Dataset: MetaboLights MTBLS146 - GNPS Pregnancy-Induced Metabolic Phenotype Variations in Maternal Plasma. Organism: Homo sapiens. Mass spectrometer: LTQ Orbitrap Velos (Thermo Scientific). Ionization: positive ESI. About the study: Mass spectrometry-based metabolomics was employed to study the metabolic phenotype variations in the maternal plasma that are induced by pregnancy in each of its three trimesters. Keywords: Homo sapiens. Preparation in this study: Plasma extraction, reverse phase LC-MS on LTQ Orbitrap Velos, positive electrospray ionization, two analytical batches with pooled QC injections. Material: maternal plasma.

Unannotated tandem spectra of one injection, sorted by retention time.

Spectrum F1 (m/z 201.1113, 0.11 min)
{"ions": [[111.0714, 26], [129.0975, 100], [147.1181, 7], [155.0503, 4], [169.0013, 14], [173.0868, 4], [183.0757, 90]]}

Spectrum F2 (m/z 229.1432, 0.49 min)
{"ions": [[83.1153, 5], [111.1261, 7], [129.1013, 40], [141.1380, 5], [147.0770, 42], [193.0917, 11], [197.0323, 4], [211.1466, 100]]}

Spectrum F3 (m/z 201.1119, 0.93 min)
{"ions": [[101.0598, 4], [111.0812, 31], [129.1011, 100], [147.1067, 7], [169.0063, 14], [173.0620, 4], [183.0782, 99]]}

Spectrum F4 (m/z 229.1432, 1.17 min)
{"ions": [[111.0583, 6], [129.1038, 37], [141.0667, 4], [147.0535, 43], [193.1009, 10], [211.1149, 100]]}

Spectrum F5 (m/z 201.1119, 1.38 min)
{"ions": [[101.0997, 5], [111.0753, 30], [129.0450, 98], [147.0968, 7], [155.0758, 3], [169.0072, 11], [173.0377, 3], [183.0709, 100]]}

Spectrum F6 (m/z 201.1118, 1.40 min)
{"ions": [[101.0886, 4], [111.0678, 29], [129.0767, 96], [147.0466, 6], [169.0023, 11], [183.0997, 100]]}

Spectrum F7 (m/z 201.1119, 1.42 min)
{"ions": [[101.1079, 4], [111.1102, 29], [129.0844, 96], [147.1163, 7], [169.0225, 11], [183.1096, 100]]}

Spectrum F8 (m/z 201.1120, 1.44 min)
{"ions": [[101.0893, 4], [111.0637, 29], [129.0572, 100], [147.0342, 7], [154.9919, 5], [165.0723, 3], [168.9709, 12], [173.0170, 4], [183.0620, 100]]}

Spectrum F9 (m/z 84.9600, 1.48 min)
{"ions": [[55.2149, 14], [57.1006, 100], [60.9568, 6], [67.1067, 26]]}

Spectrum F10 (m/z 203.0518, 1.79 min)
{"ions": [[81.0263, 14], [83.0139, 24], [113.1466, 4], [115.1451, 3], [130.1251, 3], [143.0557, 100], [185.1461, 46]]}

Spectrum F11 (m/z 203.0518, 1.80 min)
{"ions": [[81.0425, 4], [83.0845, 12], [143.1045, 100], [157.1839, 4], [185.0725, 11]]}

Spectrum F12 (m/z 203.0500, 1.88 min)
{"ions": [[143.0846, 100], [158.1902, 23], [159.0885, 9], [174.9570, 16], [185.1074, 54], [188.0402, 4]]}

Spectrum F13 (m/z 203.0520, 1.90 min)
{"ions": [[113.0650, 10], [143.0704, 100], [185.1077, 57]]}

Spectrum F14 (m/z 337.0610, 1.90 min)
{"ions": [[132.0682, 9], [138.0932, 7], [145.9997, 5], [160.0666, 4], [175.0880, 22], [178.0311, 5], [203.0637, 100], [204.0106, 69], [217.0811, 63], [221.0946, 13], [233.1183, 21], [235.1870, 3], [247.0885, 95], [275.1440, 8], [279.1110, 63], [291.1013, 15], [293.1276, 13]]}

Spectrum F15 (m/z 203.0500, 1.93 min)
{"ions": [[83.0606, 4], [116.1213, 27], [143.0729, 56], [158.1099, 100], [170.0491, 7], [185.1175, 26], [188.2198, 30]]}

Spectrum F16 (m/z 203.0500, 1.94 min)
{"ions": [[88.1032, 35], [115.1525, 18], [116.1323, 62], [133.1121, 44], [143.0130, 22], [158.1652, 80], [172.1187, 100], [175.1870, 5], [185.1922, 12], [186.1806, 6]]}

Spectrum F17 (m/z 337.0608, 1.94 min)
{"ions": [[132.0430, 8], [138.0977, 8], [146.0365, 5], [160.0547, 3], [175.0754, 22], [178.1009, 3], [203.1036, 100], [204.0309, 72], [213.0978, 3], [217.0752, 65], [221.0905, 11], [233.0730, 20], [247.1268, 94], [275.1181, 7], [279.1178, 65], [291.1021, 15], [293.1340, 12], [319.2008, 3]]}

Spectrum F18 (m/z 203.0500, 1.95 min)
{"ions": [[116.1139, 40], [133.1501, 24], [143.1478, 7], [158.1957, 52], [172.1428, 100], [175.1530, 3], [185.1429, 9]]}

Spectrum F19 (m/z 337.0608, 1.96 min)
{"ions": [[132.0605, 8], [138.1192, 8], [146.1066, 5], [160.1023, 3], [175.1367, 24], [178.1132, 4], [203.1453, 100], [204.0692, 68], [217.1434, 66], [221.1321, 13], [233.1124, 20], [235.2314, 3], [247.1583, 89], [275.1812, 7], [279.1785, 66], [291.1435, 15], [293.1940, 12]]}

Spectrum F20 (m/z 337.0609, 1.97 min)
{"ions": [[132.0416, 7], [138.0597, 6], [146.0436, 6], [160.1328, 3], [175.0720, 23], [178.0753, 4], [203.0750, 100], [204.0260, 72], [213.0974, 3], [217.0771, 63], [221.0713, 11], [233.1140, 20], [247.1270, 91], [275.1258, 6], [277.0882, 3], [279.1311, 61], [291.1157, 13], [293.1655, 12]]}

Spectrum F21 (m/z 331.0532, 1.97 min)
{"ions": [[225.1053, 12], [269.1442, 30], [287.0880, 100], [287.7397, 5]]}

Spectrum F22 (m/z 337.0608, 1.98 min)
{"ions": [[132.0408, 8], [138.0937, 6], [146.0565, 4], [160.0807, 4], [175.0738, 21], [178.0320, 5], [203.1237, 100], [204.0612, 73], [217.0857, 66], [221.1074, 14], [233.1205, 18], [247.1436, 93], [248.1728, 4], [275.1462, 7], [279.1269, 59], [291.1152, 13], [293.1625, 11]]}

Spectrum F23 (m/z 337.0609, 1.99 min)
{"ions": [[132.0391, 8], [138.0820, 7], [146.0378, 5], [175.0517, 23], [178.0272, 5], [203.0703, 100], [204.0270, 71], [217.0399, 61], [221.0762, 12], [233.0748, 21], [235.0956, 3], [247.0952, 90], [275.0888, 6], [279.1386, 62], [291.1021, 13], [293.1182, 12]]}

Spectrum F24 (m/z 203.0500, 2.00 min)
{"ions": [[70.0997, 5], [100.1352, 24], [116.1211, 50], [126.0868, 9], [133.1299, 40], [143.0546, 22], [158.1606, 49], [159.0641, 5], [172.2240, 100], [185.1035, 31], [186.2130, 10]]}

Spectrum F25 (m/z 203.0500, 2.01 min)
{"ions": [[113.0519, 3], [116.1246, 36], [126.1406, 12], [130.0821, 3], [133.1312, 32], [143.0952, 26], [158.0861, 55], [159.1046, 5], [172.0844, 100], [175.1891, 4], [185.1390, 32], [186.1360, 7]]}

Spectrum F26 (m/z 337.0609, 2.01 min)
{"ions": [[132.0563, 9], [138.0683, 8], [146.0572, 5], [160.0602, 4], [175.0902, 24], [178.0126, 4], [203.0854, 100], [204.0259, 71], [213.0700, 4], [217.0793, 68], [221.0817, 12], [233.0851, 19], [235.1691, 3], [247.1045, 94], [275.1149, 8], [279.1269, 65], [291.1105, 16], [293.1523, 12]]}

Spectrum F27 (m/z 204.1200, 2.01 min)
{"ions": [[60.0702, 13], [85.0400, 100], [144.1058, 6], [145.0539, 84]]}

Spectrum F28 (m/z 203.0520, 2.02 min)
{"ions": [[70.0832, 12], [88.1061, 33], [115.0174, 42], [122.1253, 3], [125.1164, 8], [126.1295, 17], [143.1017, 58], [158.0409, 81], [161.0077, 5], [167.0702, 4], [171.1786, 6], [172.1398, 100], [175.2284, 4], [185.0375, 78], [186.2022, 14]]}

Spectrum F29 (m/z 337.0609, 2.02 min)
{"ions": [[132.0876, 8], [138.1042, 9], [146.0595, 4], [160.0841, 3], [175.0658, 23], [178.0411, 4], [203.0878, 100], [204.0396, 72], [213.0978, 3], [217.0967, 67], [221.1215, 14], [233.0988, 21], [247.1283, 96], [248.1066, 3], [275.1160, 8], [279.1314, 67], [291.0597, 15], [293.1501, 12]]}

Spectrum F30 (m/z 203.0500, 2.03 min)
{"ions": [[88.1117, 17], [113.1271, 5], [116.1227, 37], [125.0829, 24], [126.1335, 7], [133.1646, 39], [142.1342, 6], [143.0724, 57], [157.1994, 3], [158.1397, 100], [159.1483, 5], [171.0526, 7], [172.0929, 82], [185.0957, 69], [186.2065, 8]]}

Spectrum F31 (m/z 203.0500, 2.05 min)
{"ions": [[70.0858, 4], [97.1121, 4], [100.1236, 44], [112.0970, 6], [113.0669, 34], [116.1066, 45], [126.1334, 24], [143.0561, 79], [146.0981, 15], [156.9707, 6], [158.0944, 59], [159.0694, 4], [172.2003, 100], [175.0312, 28], [176.0301, 3], [185.0813, 59], [186.2364, 15]]}

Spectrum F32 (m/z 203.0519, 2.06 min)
{"ions": [[113.1482, 4], [114.1374, 6], [116.0766, 26], [133.1277, 36], [142.1712, 3], [143.0449, 43], [157.1277, 4], [158.0707, 87], [161.1224, 4], [167.1234, 6], [172.1260, 100], [185.0594, 68], [186.1795, 4]]}

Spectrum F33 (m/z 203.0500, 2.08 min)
{"ions": [[100.0780, 41], [113.1416, 16], [116.1260, 76], [126.1703, 16], [128.1437, 6], [133.1527, 36], [143.1128, 96], [157.0774, 16], [158.1513, 100], [164.9803, 5], [166.8671, 5], [172.1086, 92], [173.2009, 9], [175.2162, 7], [185.1970, 73]]}

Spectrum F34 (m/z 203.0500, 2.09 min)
{"ions": [[82.9789, 4], [88.0874, 38], [112.9385, 5], [116.1523, 30], [125.1257, 4], [126.0678, 5], [128.1707, 8], [133.0980, 31], [140.1839, 7], [143.0439, 52], [157.0022, 3], [158.1727, 40], [161.1591, 5], [172.1473, 100], [175.0383, 5], [185.1259, 34], [186.0389, 3]]}

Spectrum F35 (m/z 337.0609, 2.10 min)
{"ions": [[132.0214, 9], [138.1021, 8], [146.0474, 4], [160.0590, 4], [175.0734, 24], [177.9864, 4], [203.0817, 100], [204.0498, 70], [217.0641, 66], [221.0855, 12], [233.0914, 22], [235.1654, 3], [247.1241, 92], [275.1443, 8], [279.1389, 63], [291.1284, 12], [293.1597, 12]]}

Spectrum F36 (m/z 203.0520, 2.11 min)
{"ions": [[72.1044, 8], [85.1081, 8], [112.0739, 10], [114.1509, 15], [115.0986, 29], [143.1233, 75], [157.1503, 7], [159.0287, 9], [170.9602, 5], [172.1306, 100], [175.1662, 8], [185.1577, 94], [186.2347, 8]]}

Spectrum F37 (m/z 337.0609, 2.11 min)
{"ions": [[132.0280, 8], [138.0617, 7], [146.0496, 4], [160.0632, 4], [175.0728, 25], [178.0531, 5], [203.0652, 100], [204.0007, 68], [217.0700, 61], [221.0864, 10], [233.1050, 20], [247.1179, 85], [275.1111, 7], [279.1370, 63], [291.1159, 12], [293.1252, 11]]}

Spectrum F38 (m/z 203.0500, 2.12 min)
{"ions": [[113.1004, 5], [115.0956, 27], [116.1044, 50], [125.1480, 12], [133.1468, 30], [143.0829, 81], [144.1537, 6], [146.0388, 3], [158.1870, 82], [172.0601, 100], [175.1622, 19], [185.2283, 91], [186.0658, 5]]}

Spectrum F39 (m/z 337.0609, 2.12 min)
{"ions": [[132.0266, 7], [138.0839, 7], [146.0459, 5], [160.0216, 3], [175.0608, 24], [178.0116, 4], [203.0806, 100], [204.0256, 78], [217.0696, 71], [221.0768, 14], [233.0771, 20], [247.1004, 97], [275.1230, 7], [278.1913, 3], [279.1148, 64], [291.1032, 12], [293.1526, 13], [319.1594, 4]]}

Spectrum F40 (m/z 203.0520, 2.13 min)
{"ions": [[82.9484, 3], [100.1296, 43], [114.1370, 6], [125.1548, 30], [126.1587, 14], [130.1655, 11], [143.1006, 53], [146.9619, 5], [158.1732, 39], [159.1924, 7], [172.2075, 100], [175.1239, 10], [185.1572, 42], [186.1537, 5]]}

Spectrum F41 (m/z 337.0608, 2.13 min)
{"ions": [[132.0349, 6], [138.0754, 7], [146.0449, 5], [160.0311, 3], [175.0537, 23], [178.0269, 3], [203.0832, 100], [204.0168, 66], [217.0736, 63], [221.0543, 11], [233.0807, 20], [235.0531, 3], [247.1085, 89], [275.1211, 5], [279.1067, 61], [291.1674, 10], [293.1494, 11]]}

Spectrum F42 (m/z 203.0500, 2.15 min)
{"ions": [[70.0155, 17], [97.9712, 4], [116.0709, 31], [120.1314, 4], [128.1328, 8], [142.9940, 83], [158.1613, 60], [160.0821, 4], [172.1710, 100], [175.0571, 20], [185.2152, 84], [186.0716, 3]]}

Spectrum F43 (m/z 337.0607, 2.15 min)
{"ions": [[132.0285, 9], [138.0877, 7], [146.0754, 4], [160.0797, 4], [175.0720, 23], [178.0465, 4], [203.1286, 100], [204.0392, 74], [213.1212, 3], [217.0980, 66], [221.1091, 12], [233.1226, 20], [235.1432, 4], [247.1439, 92], [275.1575, 6], [279.1539, 68], [291.1273, 11], [293.1511, 13]]}

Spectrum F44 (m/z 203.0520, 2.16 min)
{"ions": [[83.0262, 4], [88.0789, 33], [97.1336, 4], [112.1040, 4], [116.1102, 43], [125.1118, 19], [126.1097, 19], [130.0031, 6], [133.1644, 37], [143.1014, 53], [157.1241, 12], [158.1152, 76], [160.0305, 5], [172.1318, 100], [175.1236, 8], [184.2188, 6], [185.1314, 68], [186.1187, 15]]}

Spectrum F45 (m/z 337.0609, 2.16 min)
{"ions": [[132.0628, 7], [138.1132, 7], [146.0878, 5], [160.1091, 4], [175.0757, 24], [178.0573, 4], [203.0999, 100], [204.0282, 72], [217.1151, 65], [221.1043, 12], [233.1209, 20], [235.1250, 3], [247.1312, 88], [275.1734, 6], [279.1560, 61], [291.1532, 11], [293.1474, 11]]}

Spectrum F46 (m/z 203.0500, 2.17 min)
{"ions": [[70.0910, 4], [100.1383, 67], [115.1544, 24], [116.1067, 45], [143.1558, 60], [157.2074, 5], [159.2026, 8], [172.1371, 100], [175.0905, 7], [185.1151, 68], [188.0477, 4]]}

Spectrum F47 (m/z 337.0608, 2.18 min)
{"ions": [[132.0340, 8], [138.0853, 7], [146.0403, 4], [160.0703, 3], [175.0514, 22], [178.0395, 4], [203.0858, 100], [204.0115, 69], [217.0514, 67], [221.0942, 11], [233.0728, 20], [235.0921, 3], [247.1111, 85], [275.1224, 6], [279.0953, 63], [291.1103, 8], [293.1151, 11]]}

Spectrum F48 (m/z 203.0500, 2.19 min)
{"ions": [[116.1367, 57], [126.0696, 16], [128.0923, 6], [143.1068, 35], [144.1900, 4], [158.1326, 78], [159.0848, 13], [160.1556, 18], [161.1813, 5], [167.2122, 3], [172.1834, 92], [174.2045, 3], [175.1347, 7], [177.0927, 4], [185.0700, 100], [188.2025, 6]]}

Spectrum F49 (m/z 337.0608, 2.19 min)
{"ions": [[132.0193, 7], [138.0659, 8], [146.0421, 5], [160.0342, 3], [175.0694, 25], [178.0972, 4], [203.0652, 100], [203.9905, 72], [217.0447, 63], [221.0775, 11], [233.0665, 21], [235.0988, 3], [247.0958, 89], [275.0905, 7], [279.1125, 61], [291.0845, 9], [293.1354, 13]]}

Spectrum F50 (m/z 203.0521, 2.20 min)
{"ions": [[114.1320, 21], [115.1397, 24], [116.1138, 46], [132.0710, 6], [143.1476, 28], [145.1027, 4], [145.9911, 5], [157.0880, 3], [158.1699, 47], [159.1326, 9], [160.1097, 20], [172.2151, 72], [173.1096, 5], [175.2130, 10], [184.0561, 3], [185.1450, 100], [186.0276, 18], [194.0660, 3]]}

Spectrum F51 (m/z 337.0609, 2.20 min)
{"ions": [[132.0561, 8], [138.1008, 7], [146.0734, 4], [160.0966, 3], [175.0920, 24], [178.0475, 4], [203.1160, 100], [204.0257, 70], [217.0948, 68], [221.0891, 12], [233.0761, 20], [235.1253, 4], [247.1079, 93], [275.1093, 7], [279.1281, 66], [291.1417, 10], [293.1324, 12], [319.1236, 3]]}

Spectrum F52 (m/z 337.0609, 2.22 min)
{"ions": [[132.0222, 8], [138.0704, 7], [146.0717, 4], [175.0328, 23], [177.9907, 5], [203.0666, 100], [204.0013, 72], [213.0594, 3], [217.0534, 65], [221.1819, 14], [233.0666, 19], [235.0766, 4], [247.0917, 86], [275.1156, 7], [279.1053, 61], [291.0860, 10], [293.1402, 11]]}

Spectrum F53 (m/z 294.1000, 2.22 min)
{"ions": [[132.0493, 18], [133.0795, 8], [160.0590, 100], [161.0295, 61], [247.1210, 6], [248.1151, 9]]}

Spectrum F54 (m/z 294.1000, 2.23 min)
{"ions": [[132.1056, 19], [133.0811, 9], [160.0835, 100], [161.0540, 75], [247.1089, 6], [248.1053, 12]]}

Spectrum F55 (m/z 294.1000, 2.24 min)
{"ions": [[132.1327, 17], [133.1227, 9], [160.1191, 100], [161.0816, 65], [247.1733, 6], [248.1595, 11]]}

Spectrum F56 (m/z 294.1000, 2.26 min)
{"ions": [[132.1153, 18], [133.0951, 9], [160.0861, 100], [161.0719, 58], [247.1859, 7], [248.1327, 10]]}

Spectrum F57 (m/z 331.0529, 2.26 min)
{"ions": [[225.0038, 14], [253.0503, 3], [269.1086, 26], [271.1568, 5], [273.1297, 5], [287.0181, 100]]}

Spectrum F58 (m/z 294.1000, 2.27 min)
{"ions": [[132.1096, 18], [133.0933, 10], [160.1041, 100], [161.0661, 73], [247.1249, 7], [248.1431, 11]]}

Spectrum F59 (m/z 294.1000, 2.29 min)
{"ions": [[132.1310, 16], [133.0726, 7], [160.0697, 100], [161.0625, 49], [247.1843, 7], [248.1476, 8]]}

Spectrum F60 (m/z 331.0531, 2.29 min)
{"ions": [[198.1151, 3], [225.0649, 14], [269.0989, 30], [287.1303, 100]]}

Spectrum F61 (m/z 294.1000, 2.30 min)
{"ions": [[132.0875, 18], [133.0865, 9], [160.0864, 100], [161.0551, 75], [247.1411, 7], [248.1402, 13]]}

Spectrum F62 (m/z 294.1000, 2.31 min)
{"ions": [[132.0966, 21], [133.0815, 10], [160.0529, 100], [161.0373, 70], [247.1412, 7], [248.1402, 10]]}

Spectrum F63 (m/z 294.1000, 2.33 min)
{"ions": [[132.0892, 18], [133.0974, 10], [160.0716, 100], [161.0694, 78], [247.1310, 6], [248.1382, 12]]}

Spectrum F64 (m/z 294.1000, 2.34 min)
{"ions": [[132.1233, 17], [133.1221, 10], [160.0972, 100], [161.0738, 74], [247.1602, 6], [248.1682, 12]]}

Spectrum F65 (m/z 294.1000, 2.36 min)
{"ions": [[132.0964, 17], [133.1219, 10], [160.1036, 100], [161.0849, 75], [247.1746, 6], [248.1586, 10]]}

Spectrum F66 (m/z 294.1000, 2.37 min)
{"ions": [[132.1010, 15], [133.1001, 9], [160.1036, 100], [161.0388, 72], [247.1163, 7], [248.1423, 11]]}

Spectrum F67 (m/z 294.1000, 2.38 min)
{"ions": [[132.1139, 18], [133.1102, 9], [160.1191, 100], [161.0887, 81], [247.1331, 6], [248.1636, 14]]}

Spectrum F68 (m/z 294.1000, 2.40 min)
{"ions": [[132.0811, 19], [133.0651, 9], [160.0499, 100], [161.0386, 67], [247.1412, 7], [248.1369, 9]]}

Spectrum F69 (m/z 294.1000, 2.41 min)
{"ions": [[132.0665, 17], [133.1166, 7], [160.0286, 100], [161.0656, 49], [247.1353, 8], [248.1562, 8]]}

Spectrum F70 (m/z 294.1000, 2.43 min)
{"ions": [[132.1122, 19], [133.1060, 10], [160.0987, 100], [161.0603, 72], [247.1436, 6], [248.1398, 12]]}

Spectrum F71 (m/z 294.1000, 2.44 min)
{"ions": [[132.0926, 15], [133.0977, 7], [160.1210, 100], [161.0930, 52], [247.1925, 7], [248.1725, 8]]}

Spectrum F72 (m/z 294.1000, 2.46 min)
{"ions": [[132.0704, 18], [133.0680, 7], [160.0657, 100], [161.0607, 54], [247.1490, 8], [248.1269, 9]]}

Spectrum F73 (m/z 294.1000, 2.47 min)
{"ions": [[132.1179, 18], [133.1323, 10], [160.0741, 100], [161.0719, 82], [247.1596, 6], [248.1584, 11]]}

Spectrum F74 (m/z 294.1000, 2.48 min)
{"ions": [[132.0817, 18], [133.0947, 10], [160.0568, 100], [161.0287, 71], [247.1335, 7], [248.1400, 10]]}
